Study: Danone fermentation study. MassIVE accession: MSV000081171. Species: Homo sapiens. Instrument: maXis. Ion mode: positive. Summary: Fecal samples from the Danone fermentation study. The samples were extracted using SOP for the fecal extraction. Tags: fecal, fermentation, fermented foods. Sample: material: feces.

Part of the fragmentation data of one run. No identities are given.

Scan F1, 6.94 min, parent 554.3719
# +++ (above 30% of base peak)
554.376
# ++ (10-30%)
551.387
# + (below 10%)
106.049 / 122.102 / 127.076 / 129.050 / 138.139 / 197.133 / 212.166 / 215.145 / 253.032 / 273.190 / 322.251 / 327.295 / 329.191 / 390.225 / 507.235 / 517.443 / 535.326 / 535.405 / 537.403 / 551.313

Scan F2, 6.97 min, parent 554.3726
# +++ (above 30% of base peak)
554.373
# + (below 10%)
99.120 / 117.093 / 177.103 / 186.119 / 189.069 / 215.139 / 226.954 / 235.053 / 235.121 / 239.149 / 296.298 / 384.127 / 389.151 / 409.356 / 497.377 / 499.310 / 510.323 / 537.424 / 543.884 / 551.348 / 552.357

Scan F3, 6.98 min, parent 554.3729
# +++ (above 30% of base peak)
554.377
# + (below 10%)
117.091 / 158.962 / 175.133 / 182.946 / 186.127 / 226.957 / 233.175 / 243.121 / 244.171 / 254.137 / 255.268 / 265.247 / 303.276 / 389.248 / 491.322 / 493.232 / 493.319 / 497.434 / 509.334 / 551.892 / 552.632

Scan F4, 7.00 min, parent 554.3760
# +++ (above 30% of base peak)
554.372
# ++ (10-30%)
273.189
# + (below 10%)
164.933 / 173.130 / 186.124 / 199.139 / 216.147 / 228.897 / 239.140 / 240.122 / 242.282 / 247.196 / 302.219 / 443.238 / 486.935 / 491.285 / 494.334 / 515.304 / 551.325 / 551.404 / 552.564 / 552.728

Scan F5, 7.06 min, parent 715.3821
# +++ (above 30% of base peak)
337.105
# ++ (10-30%)
338.107 / 401.265
# + (below 10%)
402.265

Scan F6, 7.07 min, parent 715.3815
# +++ (above 30% of base peak)
337.105
# ++ (10-30%)
338.109 / 401.269

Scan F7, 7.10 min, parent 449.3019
# +++ (above 30% of base peak)
449.304
# + (below 10%)
89.053 / 91.053 / 131.087 / 135.045 / 147.114 / 157.097 / 165.064 / 167.140 / 174.089 / 187.150 / 189.042 / 190.136 / 207.096 / 274.963 / 323.184 / 329.321 / 360.352 / 431.346 / 438.848 / 447.259 / 447.288

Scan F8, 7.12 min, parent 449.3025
# +++ (above 30% of base peak)
449.304
# ++ (10-30%)
89.061 / 431.345 / 447.304
# + (below 10%)
102.061 / 133.086 / 143.087 / 148.120 / 153.057 / 173.130 / 177.090 / 201.159 / 206.129 / 323.263 / 352.216 / 363.209 / 383.258 / 389.330 / 413.335 / 429.380 / 432.325 / 447.396

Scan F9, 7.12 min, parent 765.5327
# +++ (above 30% of base peak)
765.534
# ++ (10-30%)
449.301
# + (below 10%)
187.099 / 218.131 / 226.954 / 233.874 / 235.155 / 282.283 / 328.847 / 348.864 / 353.895 / 372.253 / 421.323 / 450.307 / 454.305 / 484.236 / 646.240 / 661.467 / 662.567 / 752.446 / 761.562 / 763.494

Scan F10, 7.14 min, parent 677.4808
# +++ (above 30% of base peak)
677.481
# ++ (10-30%)
365.135
# + (below 10%)
80.952 / 90.977 / 133.086 / 164.924 / 184.073 / 201.071 / 337.105 / 338.111 / 366.146 / 366.189 / 383.918 / 458.869 / 541.320 / 541.838 / 567.347 / 613.419 / 617.223 / 674.440 / 674.516 / 675.469

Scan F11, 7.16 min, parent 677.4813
# +++ (above 30% of base peak)
365.137 / 677.479
# ++ (10-30%)
337.105 / 366.142
# + (below 10%)
107.971 / 151.117 / 200.952 / 207.097 / 207.126 / 226.945 / 271.236 / 338.104 / 365.094 / 383.189 / 394.878 / 444.255 / 635.397 / 642.474 / 657.531 / 660.698 / 675.308 / 675.457

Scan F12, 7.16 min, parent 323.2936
# +++ (above 30% of base peak)
323.297
# ++ (10-30%)
83.086 / 140.993 / 185.159
# + (below 10%)
79.057 / 81.069 / 83.047 / 93.073 / 109.101 / 113.058 / 120.969 / 135.122 / 181.079 / 187.789 / 217.145 / 247.234 / 301.900 / 307.259 / 308.299 / 321.089 / 321.243 / 321.279

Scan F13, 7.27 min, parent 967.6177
# +++ (above 30% of base peak)
967.621
# + (below 10%)
207.780 / 212.094 / 241.106 / 318.307 / 325.214 / 347.242 / 372.243 / 403.286 / 461.194 / 471.341 / 488.893 / 541.247 / 599.391 / 603.404 / 611.271 / 697.437 / 843.470 / 863.580 / 921.604 / 965.576 / 965.682

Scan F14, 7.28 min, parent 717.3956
# +++ (above 30% of base peak)
337.106
# ++ (10-30%)
338.106 / 403.279
# + (below 10%)
339.112

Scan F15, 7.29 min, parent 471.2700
# +++ (above 30% of base peak)
403.281
# ++ (10-30%)
404.286
# + (below 10%)
405.292

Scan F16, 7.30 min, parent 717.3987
# +++ (above 30% of base peak)
337.105
# ++ (10-30%)
338.109 / 403.281
# + (below 10%)
715.475

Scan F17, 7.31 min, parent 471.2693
# +++ (above 30% of base peak)
403.279
# ++ (10-30%)
404.288
# + (below 10%)
101.070 / 105.035 / 128.951 / 139.104 / 200.160 / 200.954 / 216.194 / 258.852 / 319.730 / 357.189 / 403.222 / 468.345 / 469.272

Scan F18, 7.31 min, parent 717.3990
# +++ (above 30% of base peak)
337.106
# ++ (10-30%)
338.106 / 403.284
# + (below 10%)
714.509

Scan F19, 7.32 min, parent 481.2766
# +++ (above 30% of base peak)
481.282
# ++ (10-30%)
125.067 / 479.334 / 479.369
# + (below 10%)
164.928 / 197.098 / 206.114 / 220.959 / 233.227 / 293.209 / 295.273 / 307.223 / 328.187 / 361.247 / 403.325 / 425.344 / 426.352 / 443.353 / 469.332 / 478.322 / 479.104 / 479.470

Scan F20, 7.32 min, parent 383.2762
# +++ (above 30% of base peak)
383.273
# ++ (10-30%)
199.025 / 244.190
# + (below 10%)
85.105 / 109.064 / 121.101 / 164.155 / 165.160 / 178.132 / 223.952 / 247.232 / 281.046 / 313.220 / 325.202 / 339.328 / 381.202 / 381.258 / 381.298

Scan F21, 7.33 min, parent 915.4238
# +++ (above 30% of base peak)
601.311
# ++ (10-30%)
179.072 / 315.097 / 602.318 / 603.311 / 677.979 / 789.980
# + (below 10%)
164.927 / 177.035 / 185.953 / 229.923 / 247.932 / 325.213 / 339.939 / 369.109 / 403.280 / 471.177 / 535.413 / 545.967 / 565.949 / 601.226 / 681.037

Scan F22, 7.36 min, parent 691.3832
# +++ (above 30% of base peak)
337.105
# ++ (10-30%)
338.114 / 377.276
# + (below 10%)
95.087 / 188.027 / 207.102 / 253.105 / 337.053 / 352.899 / 373.199 / 377.315 / 378.274 / 471.306 / 489.333 / 520.330 / 525.309 / 554.914 / 617.393 / 621.413 / 624.844 / 689.449 / 691.391

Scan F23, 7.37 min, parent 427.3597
# +++ (above 30% of base peak)
109.102 / 165.091 / 425.301
# ++ (10-30%)
95.048 / 107.084 / 137.096 / 155.018 / 158.973 / 163.110 / 173.130 / 190.089 / 201.126 / 204.113 / 205.127 / 226.950 / 268.866 / 312.868 / 352.237 / 360.233 / 371.295 / 424.354 / 425.232

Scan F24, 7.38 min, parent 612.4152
# +++ (above 30% of base peak)
612.414
# + (below 10%)
82.030 / 90.974 / 99.078 / 108.086 / 117.089 / 165.126 / 215.134 / 243.208 / 254.164 / 255.237 / 263.243 / 295.161 / 311.227 / 404.917 / 411.325 / 447.318 / 609.333 / 609.392 / 610.028 / 610.302 / 610.437

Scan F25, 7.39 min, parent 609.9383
# +++ (above 30% of base peak)
91.979 / 117.089 / 139.038 / 142.947 / 175.075 / 185.157 / 186.124 / 187.126 / 209.084 / 213.110 / 215.072 / 216.916 / 244.179 / 290.966 / 391.359 / 441.848 / 486.367 / 598.951 / 606.384 / 606.445 / 607.418 / 607.559

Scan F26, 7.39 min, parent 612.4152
# +++ (above 30% of base peak)
612.415
# + (below 10%)
175.111 / 183.107 / 186.123 / 255.164 / 256.168 / 285.276 / 297.241 / 318.182 / 331.233 / 409.353 / 430.295 / 431.294 / 476.333 / 539.236 / 552.975 / 601.427 / 609.331 / 609.461 / 609.930 / 610.374 / 610.449

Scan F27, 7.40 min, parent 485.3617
# +++ (above 30% of base peak)
95.052 / 101.096 / 137.098 / 166.045 / 200.948 / 226.952 / 282.242 / 288.926 / 317.222 / 325.306 / 366.151 / 418.854 / 419.106 / 443.304 / 456.251 / 477.670 / 482.353 / 483.323
# ++ (10-30%)
181.103 / 245.221 / 467.340 / 482.326

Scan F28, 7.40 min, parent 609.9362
# +++ (above 30% of base peak)
135.003 / 156.953 / 173.096 / 215.142 / 226.955 / 233.176 / 235.165 / 255.160 / 309.246 / 309.850 / 331.227 / 338.109 / 607.360 / 609.937
# ++ (10-30%)
149.061 / 262.189 / 275.164 / 361.991 / 404.915 / 548.276 / 575.494 / 576.343

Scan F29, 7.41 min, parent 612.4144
# +++ (above 30% of base peak)
612.417
# + (below 10%)
81.030 / 101.073 / 101.100 / 117.091 / 175.135 / 186.122 / 232.920 / 233.181 / 302.211 / 390.212 / 404.312 / 405.010 / 507.355 / 543.308 / 550.856 / 599.909 / 601.917 / 609.413 / 609.957 / 610.344 / 610.437

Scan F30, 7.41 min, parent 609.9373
# +++ (above 30% of base peak)
117.092 / 142.929 / 157.108 / 169.131 / 186.121 / 215.130 / 229.152 / 233.178 / 313.197 / 333.220 / 341.316 / 445.293 / 494.300 / 516.959 / 530.850 / 545.315 / 549.426 / 565.385 / 601.419 / 606.387 / 607.366 / 607.440

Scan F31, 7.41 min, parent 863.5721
# +++ (above 30% of base peak)
863.565
# ++ (10-30%)
96.914 / 859.617 / 860.603
# + (below 10%)
89.059 / 99.079 / 153.066 / 156.952 / 216.125 / 235.167 / 261.130 / 287.146 / 332.966 / 383.216 / 433.281 / 553.266 / 587.323 / 763.440 / 817.595 / 839.826 / 859.560 / 861.483

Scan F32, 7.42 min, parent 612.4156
# +++ (above 30% of base peak)
612.416
# + (below 10%)
117.091 / 128.954 / 173.115 / 204.149 / 273.185 / 283.173 / 283.259 / 331.213 / 337.107 / 353.238 / 364.376 / 428.344 / 437.345 / 484.077 / 556.591 / 601.418 / 609.153 / 609.434 / 609.940 / 610.362 / 610.427

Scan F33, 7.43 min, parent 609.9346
# +++ (above 30% of base peak)
157.122 / 162.101 / 181.120 / 209.128 / 215.145 / 244.142 / 244.166 / 270.973 / 277.912 / 280.900 / 302.203 / 328.741 / 352.306 / 360.256 / 366.140 / 371.244 / 387.233 / 402.879 / 403.322 / 434.849 / 601.423 / 608.420

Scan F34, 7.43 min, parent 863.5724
# +++ (above 30% of base peak)
863.569
# ++ (10-30%)
817.572 / 818.579
# + (below 10%)
217.936 / 224.892 / 239.091 / 254.901 / 272.250 / 322.937 / 360.218 / 371.261 / 377.067 / 456.966 / 468.878 / 469.357 / 485.858 / 486.384 / 636.112 / 701.419 / 748.817 / 859.575 / 861.513

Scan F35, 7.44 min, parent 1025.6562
# +++ (above 30% of base peak)
1025.660
# + (below 10%)
87.045 / 101.071 / 107.052 / 259.090 / 268.974 / 309.186 / 322.886 / 337.098 / 338.001 / 342.143 / 371.257 / 379.179 / 609.401 / 641.894 / 661.471 / 822.835 / 847.554 / 979.666 / 1021.681 / 1022.700 / 1023.701

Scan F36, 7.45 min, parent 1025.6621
# +++ (above 30% of base peak)
1025.660
# ++ (10-30%)
980.654
# + (below 10%)
90.978 / 148.951 / 200.956 / 216.923 / 345.880 / 347.246 / 352.417 / 420.805 / 424.949 / 589.365 / 724.139 / 852.520 / 866.542 / 957.399 / 975.745 / 979.682 / 980.433 / 1021.695 / 1023.567 / 1023.671

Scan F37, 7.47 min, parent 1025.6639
# +++ (above 30% of base peak)
1025.660
# + (below 10%)
135.005 / 175.115 / 216.102 / 217.076 / 218.922 / 403.311 / 432.883 / 453.246 / 531.311 / 541.273 / 584.741 / 603.332 / 670.923 / 833.581 / 855.745 / 921.591 / 979.620 / 980.627 / 1021.715 / 1022.580 / 1023.656

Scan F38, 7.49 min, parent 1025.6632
# +++ (above 30% of base peak)
1025.672
# ++ (10-30%)
226.952 / 979.670
# + (below 10%)
87.045 / 308.170 / 411.191 / 483.291 / 505.275 / 510.102 / 533.328 / 567.368 / 572.844 / 597.287 / 643.178 / 665.158 / 778.432 / 787.484 / 838.563 / 872.401 / 933.670 / 957.730 / 976.583

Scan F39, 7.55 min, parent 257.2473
# +++ (above 30% of base peak)
257.244
# ++ (10-30%)
89.061 / 97.103 / 103.077 / 109.099 / 139.111 / 143.113 / 237.226
# + (below 10%)
83.045 / 85.064 / 107.093 / 113.094 / 117.089 / 145.122 / 149.131 / 159.141 / 160.137 / 181.166 / 186.192 / 187.168 / 238.219 / 241.133

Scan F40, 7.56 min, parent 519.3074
# +++ (above 30% of base peak)
519.303
# ++ (10-30%)
477.336 / 516.349 / 516.392 / 516.836 / 517.360
# + (below 10%)
90.980 / 166.045 / 203.068 / 252.305 / 254.905 / 297.105 / 340.368 / 360.844 / 427.354 / 446.265 / 450.253 / 453.294 / 475.270 / 478.330 / 478.363 / 517.297

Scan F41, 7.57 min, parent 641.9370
# +++ (above 30% of base peak)
641.939
# + (below 10%)
186.128 / 186.913 / 226.956 / 235.193 / 273.186 / 273.932 / 283.269 / 306.140 / 357.277 / 374.884 / 425.658 / 479.371 / 481.203 / 505.293 / 603.416 / 610.390 / 630.956 / 633.457 / 639.424 / 640.271 / 640.425

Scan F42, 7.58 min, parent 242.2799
# +++ (above 30% of base peak)
85.102 / 107.968 / 183.093 / 224.166 / 240.214

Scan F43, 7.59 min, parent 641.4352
# +++ (above 30% of base peak)
641.435
# + (below 10%)
117.088 / 128.953 / 175.134 / 186.127 / 206.147 / 207.092 / 226.953 / 292.223 / 405.361 / 547.156 / 551.199 / 561.440 / 572.401 / 601.926 / 605.369 / 620.426 / 638.535 / 638.956 / 639.364 / 639.463 / 639.581

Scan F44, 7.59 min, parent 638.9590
# +++ (above 30% of base peak)
101.072 / 129.051 / 175.125 / 240.974 / 244.163 / 251.129 / 279.166 / 298.928 / 315.009 / 325.204 / 331.194 / 350.103 / 366.137 / 441.362 / 481.267 / 535.990 / 568.733 / 621.425 / 635.436 / 637.297 / 637.402 / 637.455

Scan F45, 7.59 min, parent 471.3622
# +++ (above 30% of base peak)
471.366
# ++ (10-30%)
123.128 / 164.928 / 451.309 / 453.308 / 453.340 / 455.343 / 469.308
# + (below 10%)
95.081 / 125.064 / 187.157 / 191.174 / 202.131 / 217.201 / 231.188 / 245.209 / 264.928 / 287.833 / 307.121 / 450.329 / 467.761 / 468.286

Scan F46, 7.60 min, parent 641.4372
# +++ (above 30% of base peak)
641.437
# + (below 10%)
117.072 / 117.092 / 175.135 / 215.151 / 233.186 / 234.163 / 244.165 / 255.156 / 273.187 / 295.175 / 365.036 / 380.801 / 505.342 / 609.715 / 630.436 / 630.960 / 638.458 / 638.610 / 638.954 / 639.423 / 639.472

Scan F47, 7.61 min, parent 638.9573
# +++ (above 30% of base peak)
115.073 / 117.089 / 149.131 / 159.145 / 233.174 / 244.164 / 245.176 / 254.898 / 291.152 / 291.222 / 337.099 / 343.178 / 448.312 / 450.303 / 514.363 / 626.037 / 630.444 / 630.939 / 635.456 / 635.495 / 636.484 / 637.394

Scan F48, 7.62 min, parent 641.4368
# +++ (above 30% of base peak)
641.436
# + (below 10%)
117.090 / 133.091 / 175.130 / 176.146 / 186.131 / 215.149 / 241.021 / 249.187 / 273.186 / 282.193 / 291.164 / 291.212 / 337.099 / 349.194 / 365.146 / 627.448 / 637.914 / 638.435 / 638.545 / 638.956 / 639.458

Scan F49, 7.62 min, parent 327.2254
# +++ (above 30% of base peak)
327.226
# ++ (10-30%)
130.093 / 181.169 / 266.256 / 283.259 / 325.199
# + (below 10%)
84.089 / 90.977 / 136.122 / 139.107 / 157.071 / 165.160 / 182.164 / 191.059 / 199.167 / 244.865 / 248.242 / 291.159 / 307.191 / 308.265 / 324.972

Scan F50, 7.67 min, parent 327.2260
# +++ (above 30% of base peak)
327.224
# ++ (10-30%)
284.296
# + (below 10%)
98.103 / 99.117 / 126.098 / 135.116 / 152.071 / 164.932 / 171.114 / 174.989 / 179.000 / 199.173 / 248.249 / 249.241 / 261.101 / 265.251 / 266.249 / 267.270 / 268.255 / 279.063 / 325.184

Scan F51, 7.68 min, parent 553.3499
# +++ (above 30% of base peak)
550.634 / 551.320 / 553.342
# ++ (10-30%)
427.158 / 551.382 / 551.642
# + (below 10%)
87.045 / 99.035 / 120.964 / 129.077 / 176.194 / 185.079 / 211.096 / 217.116 / 242.290 / 264.850 / 339.089 / 373.096 / 423.201 / 458.284 / 550.383 / 551.589

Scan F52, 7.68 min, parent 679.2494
# +++ (above 30% of base peak)
337.106 / 365.137
# ++ (10-30%)
338.113 / 677.477
# + (below 10%)
203.125 / 215.196 / 227.131 / 229.149 / 249.147 / 328.235 / 335.189 / 338.080 / 365.273 / 366.127 / 367.142 / 427.349 / 429.294 / 545.341 / 633.935 / 675.434 / 676.505 / 677.404

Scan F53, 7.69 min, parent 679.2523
# +++ (above 30% of base peak)
337.105 / 365.135
# ++ (10-30%)
366.135 / 677.426 / 677.458
# + (below 10%)
101.062 / 150.129 / 164.932 / 174.987 / 216.920 / 244.290 / 257.041 / 337.148 / 338.078 / 338.111 / 365.094 / 367.147 / 417.233 / 675.446 / 676.515 / 676.946 / 677.312

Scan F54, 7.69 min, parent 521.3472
# +++ (above 30% of base peak)
519.341 / 521.341
# ++ (10-30%)
90.973 / 125.095 / 141.087 / 197.114 / 217.086 / 221.115 / 267.119 / 311.978 / 313.275 / 453.167 / 455.271 / 457.331 / 475.123 / 477.346 / 484.389 / 504.375 / 507.291 / 518.334 / 518.844 / 519.261

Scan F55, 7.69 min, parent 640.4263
# +++ (above 30% of base peak)
337.100 / 640.427
# ++ (10-30%)
203.126 / 283.266 / 324.243 / 454.452 / 637.398 / 637.446 / 637.949 / 638.423 / 638.504
# + (below 10%)
133.086 / 215.136 / 345.195 / 361.261 / 363.129 / 365.138 / 472.763 / 477.795 / 604.425 / 637.506 / 638.545

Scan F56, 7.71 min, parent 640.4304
# +++ (above 30% of base peak)
640.426
# ++ (10-30%)
109.101 / 117.038 / 133.085 / 140.064 / 141.078 / 186.122 / 283.255 / 317.174 / 337.104 / 342.053 / 558.855 / 609.503 / 637.272 / 637.354 / 637.446 / 638.390 / 638.462
# + (below 10%)
277.219 / 280.260 / 338.115 / 357.281

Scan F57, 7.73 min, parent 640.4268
# +++ (above 30% of base peak)
640.433
# ++ (10-30%)
337.107 / 634.416 / 637.448 / 637.939
# + (below 10%)
81.034 / 107.968 / 135.118 / 186.125 / 199.123 / 214.137 / 227.198 / 322.884 / 325.197 / 377.100 / 460.902 / 543.344 / 573.043 / 592.464 / 637.528 / 638.424 / 638.519

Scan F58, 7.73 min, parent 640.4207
# +++ (above 30% of base peak)
640.428
# ++ (10-30%)
337.103 / 637.424 / 638.436
# + (below 10%)
87.044 / 147.079 / 148.935 / 164.931 / 186.910 / 215.150 / 283.868 / 311.171 / 322.852 / 325.210 / 391.276 / 411.331 / 412.991 / 437.337 / 448.251 / 524.375 / 637.523 / 637.934

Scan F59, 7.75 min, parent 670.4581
# +++ (above 30% of base peak)
670.456
# + (below 10%)
102.068 / 117.091 / 133.984 / 171.097 / 175.132 / 226.954 / 227.125 / 244.150 / 269.878 / 273.184 / 302.209 / 331.742 / 337.104 / 341.308 / 397.247 / 418.189 / 651.381 / 666.450 / 667.498 / 668.447 / 668.511

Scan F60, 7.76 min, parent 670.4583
# +++ (above 30% of base peak)
670.457
# + (below 10%)
87.045 / 117.085 / 159.139 / 176.144 / 186.109 / 226.946 / 244.171 / 252.156 / 267.138 / 415.225 / 447.290 / 468.887 / 634.421 / 662.441 / 666.912 / 667.442 / 667.963 / 668.315 / 668.470 / 668.587 / 668.932
